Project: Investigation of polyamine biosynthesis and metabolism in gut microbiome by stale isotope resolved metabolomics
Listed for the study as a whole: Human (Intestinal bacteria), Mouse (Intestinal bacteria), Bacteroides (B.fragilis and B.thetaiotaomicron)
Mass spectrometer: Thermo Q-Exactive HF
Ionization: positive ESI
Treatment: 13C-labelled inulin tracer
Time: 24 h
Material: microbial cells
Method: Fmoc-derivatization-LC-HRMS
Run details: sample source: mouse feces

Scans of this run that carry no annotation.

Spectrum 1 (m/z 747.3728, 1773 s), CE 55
ions <- data.frame(mz = c(58.3448, 66.1393, 88.2568, 123.8845, 151.9666, 592.9092),
  I = c(86, 83, 90, 100, 93, 99))

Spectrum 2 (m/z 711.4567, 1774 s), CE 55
ions <- data.frame(mz = c(69.0551, 156.9166, 158.1932, 182.1281, 282.7968, 368.8395, 552.2918, 575.3115),
  I = c(65, 85, 74, 81, 100, 96, 84, 100))

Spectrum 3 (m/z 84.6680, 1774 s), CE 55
ions <- data.frame(mz = c(66.5917),
  I = c(100))

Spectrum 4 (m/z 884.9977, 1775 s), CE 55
ions <- data.frame(mz = c(207.9292, 366.4172, 503.8044, 545.8002, 723.2785),
  I = c(76, 70, 76, 100, 81))

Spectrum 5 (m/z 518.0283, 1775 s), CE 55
ions <- data.frame(mz = c(58.6351, 62.8443, 66.8573, 90.7308, 122.6308, 129.2714, 234.4305, 301.4756, 487.6577),
  I = c(72, 76, 70, 83, 86, 96, 91, 88, 100))

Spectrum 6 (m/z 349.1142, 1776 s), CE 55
ions <- data.frame(mz = c(51.0546, 86.3087, 94.5691, 102.7355, 125.6422, 163.5250, 331.4886, 335.4059),
  I = c(84, 73, 82, 100, 82, 86, 90, 96))

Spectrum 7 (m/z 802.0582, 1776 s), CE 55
ions <- data.frame(mz = c(55.6778, 59.1197, 62.8235, 63.6084, 79.2013, 256.7346, 292.7953, 690.1998),
  I = c(71, 67, 74, 85, 76, 82, 84, 100))

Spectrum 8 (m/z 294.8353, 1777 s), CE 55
ions <- data.frame(mz = c(67.9889, 100.2469),
  I = c(92, 100))

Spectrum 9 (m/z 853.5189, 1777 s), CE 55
ions <- data.frame(mz = c(105.1350, 142.0362, 267.0503, 365.6547, 374.0021, 445.6910, 466.7111, 523.1466, 574.5037),
  I = c(71, 75, 95, 100, 95, 87, 82, 91, 91))

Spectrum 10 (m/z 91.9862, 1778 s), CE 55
ions <- data.frame(mz = c(52.0558, 53.8111, 56.6758, 57.3287),
  I = c(91, 92, 85, 100))

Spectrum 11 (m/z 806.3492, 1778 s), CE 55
ions <- data.frame(mz = c(73.0930, 90.0229, 113.0573, 171.2200, 203.0125, 220.8412, 384.0822, 527.7047, 578.9456),
  I = c(80, 85, 73, 73, 95, 75, 83, 87, 100))

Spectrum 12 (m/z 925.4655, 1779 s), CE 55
ions <- data.frame(mz = c(91.9870, 102.9554, 123.9113, 135.1271, 335.8832, 391.0070, 740.7893, 787.1719, 905.7627),
  I = c(72, 91, 81, 83, 81, 77, 89, 85, 100))

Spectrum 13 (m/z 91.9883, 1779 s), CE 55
ions <- data.frame(mz = c(51.0956, 53.1802, 56.0188, 61.4408, 82.5335, 88.8712),
  I = c(82, 82, 79, 81, 88, 100))

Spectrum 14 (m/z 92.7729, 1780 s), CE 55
ions <- data.frame(mz = c(62.3004, 66.3039, 66.6481, 76.5989),
  I = c(88, 76, 95, 100))

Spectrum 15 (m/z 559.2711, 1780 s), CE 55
ions <- data.frame(mz = c(76.7626, 82.3143, 86.2234, 96.8018, 98.9423, 108.0104, 142.7310, 146.2848, 205.7365, 323.5515),
  I = c(79, 77, 77, 86, 75, 79, 87, 74, 100, 96))

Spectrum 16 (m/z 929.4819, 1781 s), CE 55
ions <- data.frame(mz = c(72.9230, 114.0068, 133.8352, 185.1992, 222.8053, 283.8587, 422.4065, 583.1036, 600.9463, 710.9879, 774.7921, 907.3862),
  I = c(55, 67, 58, 59, 68, 70, 62, 66, 79, 70, 100, 78))

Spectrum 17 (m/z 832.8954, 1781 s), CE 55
ions <- data.frame(mz = c(82.8671, 538.3190, 708.3085, 822.0482),
  I = c(73, 90, 92, 100))

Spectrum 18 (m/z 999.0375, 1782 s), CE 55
ions <- data.frame(mz = c(343.9538, 439.8155, 895.8110, 974.8571),
  I = c(76, 68, 75, 100))

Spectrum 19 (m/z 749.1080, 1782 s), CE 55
ions <- data.frame(mz = c(67.6835, 81.3742, 84.0422, 122.8137, 167.2096, 177.4259, 331.1118, 347.4549),
  I = c(77, 100, 85, 84, 92, 87, 91, 100))

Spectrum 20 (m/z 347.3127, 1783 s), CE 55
ions <- data.frame(mz = c(60.2750, 60.6594, 86.4940, 125.1275, 135.1982, 143.6117, 163.9365, 245.1888),
  I = c(70, 72, 89, 97, 87, 90, 100, 96))

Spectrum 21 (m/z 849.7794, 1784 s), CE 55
ions <- data.frame(mz = c(69.0796, 108.8578, 117.0049, 468.8112, 682.1567),
  I = c(77, 72, 77, 89, 100))

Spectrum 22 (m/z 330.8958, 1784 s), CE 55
ions <- data.frame(mz = c(55.6574, 58.5607, 65.9179, 79.3493, 106.3510, 121.1849, 121.4947, 207.2346, 220.4935, 254.1599),
  I = c(75, 76, 78, 88, 85, 98, 100, 95, 95, 87))

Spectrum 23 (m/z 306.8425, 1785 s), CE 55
ions <- data.frame(mz = c(59.7118, 71.3478, 74.6128, 75.3120, 78.7115, 79.9752, 80.7625, 83.2189, 103.2302),
  I = c(78, 85, 86, 84, 75, 79, 86, 81, 100))

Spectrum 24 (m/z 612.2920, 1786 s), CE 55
ions <- data.frame(mz = c(61.9303, 87.0211, 200.2442, 333.1067, 375.6967),
  I = c(83, 75, 95, 100, 92))

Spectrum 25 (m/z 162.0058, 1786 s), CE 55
ions <- data.frame(mz = c(62.5423, 66.9965, 71.2195, 77.2178, 81.6552, 85.3525, 110.3705),
  I = c(84, 78, 100, 81, 78, 76, 90))

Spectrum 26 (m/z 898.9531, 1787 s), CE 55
ions <- data.frame(mz = c(109.8937, 211.9160, 260.3056, 387.8223, 763.5898),
  I = c(82, 84, 85, 84, 100))

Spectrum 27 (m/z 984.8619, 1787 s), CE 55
ions <- data.frame(mz = c(88.5035, 121.4237, 135.7771, 150.1840, 204.1510, 409.3062),
  I = c(67, 75, 75, 68, 79, 100))

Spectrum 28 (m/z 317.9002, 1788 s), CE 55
ions <- data.frame(mz = c(52.9990, 60.0652, 74.0672, 220.0717, 297.9274),
  I = c(74, 70, 80, 87, 100))

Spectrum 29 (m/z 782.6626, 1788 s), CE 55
ions <- data.frame(mz = c(55.8980, 64.1112, 69.1777, 70.8573, 77.1825, 82.9331, 96.3151, 100.5052, 143.5251, 675.6751),
  I = c(82, 71, 85, 86, 80, 73, 100, 86, 83, 89))

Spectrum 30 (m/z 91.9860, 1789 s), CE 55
ions <- data.frame(mz = c(55.4794, 56.5958),
  I = c(85, 100))

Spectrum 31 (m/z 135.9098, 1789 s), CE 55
ions <- data.frame(mz = c(53.0469, 104.8184),
  I = c(84, 100))

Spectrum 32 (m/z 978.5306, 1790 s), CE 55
ions <- data.frame(mz = c(67.9909, 103.0348, 187.1807, 337.2188, 423.1007, 742.6824),
  I = c(96, 88, 91, 99, 100, 93))

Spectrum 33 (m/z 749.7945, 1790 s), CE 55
ions <- data.frame(mz = c(299.9979, 620.9465, 645.3627, 670.7811, 702.7725),
  I = c(100, 96, 90, 95, 100))

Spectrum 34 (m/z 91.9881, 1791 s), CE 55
ions <- data.frame(mz = c(50.5551, 51.3084, 51.6497, 57.1246, 68.8123),
  I = c(92, 87, 93, 99, 100))

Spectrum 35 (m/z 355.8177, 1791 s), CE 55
ions <- data.frame(mz = c(56.0273, 59.0288, 103.1799, 107.3661, 123.6882, 244.6936, 251.0369, 309.6205),
  I = c(71, 55, 69, 75, 73, 72, 77, 100))

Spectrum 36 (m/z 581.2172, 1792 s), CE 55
ions <- data.frame(mz = c(51.0656, 88.0940, 136.1672, 147.0278, 177.1145, 196.9097, 337.2012, 360.1392, 380.0154, 524.0911, 542.2908),
  I = c(77, 77, 96, 89, 100, 89, 92, 96, 89, 99, 94))

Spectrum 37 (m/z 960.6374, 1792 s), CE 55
ions <- data.frame(mz = c(87.5277, 91.9873, 108.7987, 116.7579, 153.5580, 174.7549, 239.6014, 279.2246, 547.5339),
  I = c(76, 92, 94, 92, 100, 83, 79, 94, 99))

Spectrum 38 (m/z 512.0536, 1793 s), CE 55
ions <- data.frame(mz = c(57.4745, 58.6677, 63.5923, 65.5449, 66.0810, 67.1078, 86.3330, 116.7854, 186.7364, 230.6431),
  I = c(73, 83, 74, 78, 77, 74, 82, 100, 81, 92))

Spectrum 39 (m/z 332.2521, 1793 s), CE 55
ions <- data.frame(mz = c(53.4604, 55.0764, 70.9339, 89.6379, 137.4140, 172.3026),
  I = c(74, 73, 81, 97, 100, 81))

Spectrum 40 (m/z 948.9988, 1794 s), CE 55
ions <- data.frame(mz = c(66.9627, 130.1015, 156.6060, 169.3006, 271.4442, 446.8727),
  I = c(86, 94, 98, 95, 100, 95))

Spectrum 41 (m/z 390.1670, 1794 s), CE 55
ions <- data.frame(mz = c(69.0046, 82.9654, 111.9413, 182.9238),
  I = c(86, 100, 88, 95))

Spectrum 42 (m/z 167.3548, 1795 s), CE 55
ions <- data.frame(mz = c(52.1346, 58.3658, 68.5507, 85.5485, 120.5768, 125.2974, 127.3074),
  I = c(78, 93, 84, 90, 99, 92, 100))

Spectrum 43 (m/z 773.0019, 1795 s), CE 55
ions <- data.frame(mz = c(57.9653, 73.9799, 128.1463, 351.1388, 459.0329),
  I = c(89, 73, 100, 87, 99))

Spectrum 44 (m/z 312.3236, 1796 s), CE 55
ions <- data.frame(mz = c(137.8459, 156.9228, 168.8758, 196.9630),
  I = c(97, 90, 95, 100))

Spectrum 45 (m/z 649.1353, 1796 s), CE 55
ions <- data.frame(mz = c(89.9949, 294.8554, 342.4045, 406.7285, 437.3145),
  I = c(83, 93, 85, 94, 100))

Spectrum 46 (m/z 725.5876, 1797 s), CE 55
ions <- data.frame(mz = c(131.9901, 173.8601, 219.1413, 415.4318, 549.4338),
  I = c(83, 86, 98, 100, 100))

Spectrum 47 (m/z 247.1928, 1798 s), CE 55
ions <- data.frame(mz = c(52.0865, 54.4910, 63.9129, 65.7592, 90.5513, 135.5931),
  I = c(72, 74, 82, 83, 100, 87))

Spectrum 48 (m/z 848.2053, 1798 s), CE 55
ions <- data.frame(mz = c(59.9473, 226.2778, 344.7169, 729.7474),
  I = c(75, 72, 78, 100))

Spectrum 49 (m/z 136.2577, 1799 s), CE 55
ions <- data.frame(mz = c(53.0965, 65.5231, 78.5312, 105.6327, 109.8915, 113.8217),
  I = c(99, 79, 98, 92, 96, 100))

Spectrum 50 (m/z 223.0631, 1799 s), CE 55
ions <- data.frame(mz = c(57.3465, 61.1471, 78.7434, 86.5047, 111.7474, 120.9153, 126.0775, 129.2142, 154.4287, 191.6555),
  I = c(99, 89, 99, 99, 90, 94, 86, 97, 100, 94))

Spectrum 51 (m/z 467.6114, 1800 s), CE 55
ions <- data.frame(mz = c(176.9157, 239.2222, 249.9165, 366.0050),
  I = c(85, 88, 100, 95))

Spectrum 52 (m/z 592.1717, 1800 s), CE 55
ions <- data.frame(mz = c(77.1116, 85.0813, 184.9032, 256.2706, 327.2636, 343.0986, 357.0846),
  I = c(76, 87, 84, 100, 93, 85, 89))

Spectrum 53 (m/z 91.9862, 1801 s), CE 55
ions <- data.frame(mz = c(59.1793, 83.0285, 88.5029),
  I = c(96, 100, 100))

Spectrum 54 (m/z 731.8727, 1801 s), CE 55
ions <- data.frame(mz = c(59.9963, 75.9490, 118.9322, 150.1055, 236.9475),
  I = c(82, 81, 90, 94, 100))

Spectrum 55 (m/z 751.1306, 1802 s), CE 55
ions <- data.frame(mz = c(61.9487, 109.1426, 145.1814, 194.1219, 563.7974),
  I = c(77, 81, 79, 96, 100))

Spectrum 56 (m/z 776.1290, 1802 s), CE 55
ions <- data.frame(mz = c(56.9538, 179.2061, 283.1241, 304.3779, 485.5684, 524.0034, 581.3702, 708.7543),
  I = c(63, 79, 68, 84, 80, 83, 72, 100))

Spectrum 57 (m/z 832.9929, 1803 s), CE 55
ions <- data.frame(mz = c(58.9553, 59.9698, 61.9445, 500.6646, 559.1334, 820.8961),
  I = c(69, 89, 68, 96, 95, 100))

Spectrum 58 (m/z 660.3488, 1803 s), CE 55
ions <- data.frame(mz = c(65.8402, 96.2341, 104.4946, 131.9566, 505.3303, 573.0062),
  I = c(62, 100, 60, 63, 79, 79))

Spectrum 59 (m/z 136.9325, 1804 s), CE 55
ions <- data.frame(mz = c(63.7977, 83.0062, 102.1082),
  I = c(81, 79, 100))

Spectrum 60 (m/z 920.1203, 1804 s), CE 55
ions <- data.frame(mz = c(77.0051, 79.0537, 218.2498, 390.3616, 398.4246, 463.0812, 596.5300, 609.6674, 768.5513),
  I = c(73, 65, 74, 77, 85, 87, 93, 86, 100))

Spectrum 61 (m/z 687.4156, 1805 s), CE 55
ions <- data.frame(mz = c(98.9262, 149.9590, 190.9853, 345.0440),
  I = c(87, 85, 91, 100))

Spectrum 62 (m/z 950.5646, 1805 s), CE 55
ions <- data.frame(mz = c(66.0276, 134.1740, 141.9079, 153.8096, 154.8199, 303.7183, 372.4229, 470.9059, 885.2516, 893.8632),
  I = c(91, 82, 90, 90, 96, 94, 97, 94, 100, 96))

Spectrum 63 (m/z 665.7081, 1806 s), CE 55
ions <- data.frame(mz = c(101.0841, 419.3677, 452.1743, 563.3060),
  I = c(72, 84, 100, 89))

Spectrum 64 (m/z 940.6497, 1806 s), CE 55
ions <- data.frame(mz = c(106.9036, 333.6632, 358.6799, 579.7367),
  I = c(88, 100, 86, 85))

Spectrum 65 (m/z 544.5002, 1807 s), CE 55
ions <- data.frame(mz = c(61.9914, 191.1627, 310.8282, 359.8848, 388.2953),
  I = c(82, 89, 96, 99, 100))

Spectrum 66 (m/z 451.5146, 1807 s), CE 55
ions <- data.frame(mz = c(54.3179, 54.8603, 56.5812, 70.5276, 71.0150, 89.6478, 332.2133, 344.3396),
  I = c(81, 71, 66, 78, 80, 98, 100, 96))

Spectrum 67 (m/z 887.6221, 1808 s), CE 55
ions <- data.frame(mz = c(280.7101, 422.4813, 609.5580, 620.3806, 640.8762, 654.2554, 671.1635, 764.2205),
  I = c(87, 78, 100, 84, 83, 81, 81, 96))

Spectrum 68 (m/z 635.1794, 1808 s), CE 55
ions <- data.frame(mz = c(91.9586, 109.0053, 139.8428, 192.8676, 512.0002),
  I = c(71, 75, 78, 95, 100))

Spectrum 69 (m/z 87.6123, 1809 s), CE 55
ions <- data.frame(mz = c(56.4464, 61.0738, 80.4570, 85.1252),
  I = c(85, 80, 93, 100))

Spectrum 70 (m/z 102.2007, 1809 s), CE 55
ions <- data.frame(mz = c(62.6784, 96.7910),
  I = c(87, 100))

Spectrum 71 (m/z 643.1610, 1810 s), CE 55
ions <- data.frame(mz = c(53.9612, 118.9544, 165.7976, 338.0723),
  I = c(98, 89, 94, 100))

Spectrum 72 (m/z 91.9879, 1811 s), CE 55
ions <- data.frame(mz = c(53.1905, 67.3182, 72.7378, 85.5956),
  I = c(73, 89, 89, 100))

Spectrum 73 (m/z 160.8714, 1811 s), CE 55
ions <- data.frame(mz = c(54.4342, 54.7556, 85.6882),
  I = c(95, 98, 100))

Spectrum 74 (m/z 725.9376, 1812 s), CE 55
ions <- data.frame(mz = c(75.0622, 117.1517, 230.8441, 309.9001, 609.9608, 616.5300),
  I = c(79, 90, 98, 97, 95, 100))
